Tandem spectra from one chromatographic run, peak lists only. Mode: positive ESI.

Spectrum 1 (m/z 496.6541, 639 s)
318.792:999 336.800:795 426.798:511 363.790:375 408.785:372 381.798:350 247.047:261 191.020:259 209.031:229 249.060:202

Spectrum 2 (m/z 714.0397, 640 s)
173.152:999 115.111:741 231.194:217 371.241:202 117.089:190 429.285:184 369.260:184 311.219:140 445.312:120 185.131:114

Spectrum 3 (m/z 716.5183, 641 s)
173.152:999 115.111:709 231.194:244 117.090:230 429.282:180 371.240:164 185.135:140 387.275:110 487.326:108 369.261:101

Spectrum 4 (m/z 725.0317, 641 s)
173.153:999 115.111:451 231.194:280 185.135:180 117.090:175 214.153:157 371.242:143 429.283:110 369.265:97 311.220:97

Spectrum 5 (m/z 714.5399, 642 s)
173.152:999 115.110:476 117.089:236 429.283:182 231.193:166 311.220:132 371.240:125 369.261:113 174.156:111 427.305:108

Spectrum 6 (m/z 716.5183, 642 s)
173.153:999 115.111:674 117.090:225 429.282:190 371.241:184 231.193:159 311.219:145 174.156:125 185.134:121 369.262:112

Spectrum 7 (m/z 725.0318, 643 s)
173.152:999 115.111:463 231.195:200 185.133:180 117.089:168 174.155:163 311.218:127 503.353:116 387.265:104 445.315:104

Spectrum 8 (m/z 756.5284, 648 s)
756.530:999 728.006:38 727.503:29

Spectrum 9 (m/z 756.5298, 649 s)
756.531:999 173.152:38 214.156:18

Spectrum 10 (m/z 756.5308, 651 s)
756.530:999 173.151:20 115.111:19 231.197:12

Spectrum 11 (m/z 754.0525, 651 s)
173.152:999 115.112:818 117.089:436 231.195:372 185.133:300 243.173:294 115.964:233

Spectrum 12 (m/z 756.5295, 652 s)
756.531:999 173.153:31 115.112:12 174.157:7 231.192:7

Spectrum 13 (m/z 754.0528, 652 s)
173.153:999 115.111:673 185.129:301 214.156:287 231.197:271 174.154:244 543.388:207 311.220:193 445.315:168 487.322:168

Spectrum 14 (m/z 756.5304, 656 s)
756.530:999 173.152:25 115.111:17 231.196:6 185.133:5 174.155:5

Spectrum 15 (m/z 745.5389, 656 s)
173.153:999 115.111:619 231.196:263 117.089:244 429.283:211 174.156:188 369.263:162 81.031:122 311.222:116 485.352:112

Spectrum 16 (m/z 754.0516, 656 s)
173.153:999 115.111:612 214.153:217 185.132:179 231.196:172 117.091:166 311.221:130 174.154:124 371.247:111 369.260:103

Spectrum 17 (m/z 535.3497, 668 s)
426.798:999 381.801:880 336.801:828 318.790:744 363.790:604 408.788:469 453.788:347 471.793:342 489.805:332 397.797:285

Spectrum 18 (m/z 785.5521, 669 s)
785.551:999 173.152:15 231.195:15

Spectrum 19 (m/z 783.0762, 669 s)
173.154:999 115.112:748 214.156:561

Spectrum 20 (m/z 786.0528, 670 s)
786.053:999 173.152:38 214.153:12 185.137:11 115.110:11

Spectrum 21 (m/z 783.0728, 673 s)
173.153:999 231.193:679 185.133:590 115.110:386

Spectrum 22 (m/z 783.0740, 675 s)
173.152:999 115.111:363 243.178:310

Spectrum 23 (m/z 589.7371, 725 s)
589.406:999 589.737:709 590.076:382

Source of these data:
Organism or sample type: Mus musculus
Instrument: impact
Preparation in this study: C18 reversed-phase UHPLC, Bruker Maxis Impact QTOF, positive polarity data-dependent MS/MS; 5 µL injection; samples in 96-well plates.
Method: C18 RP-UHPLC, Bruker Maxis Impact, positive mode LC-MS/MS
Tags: GNPS, Metabolomics, mus musculus
Repository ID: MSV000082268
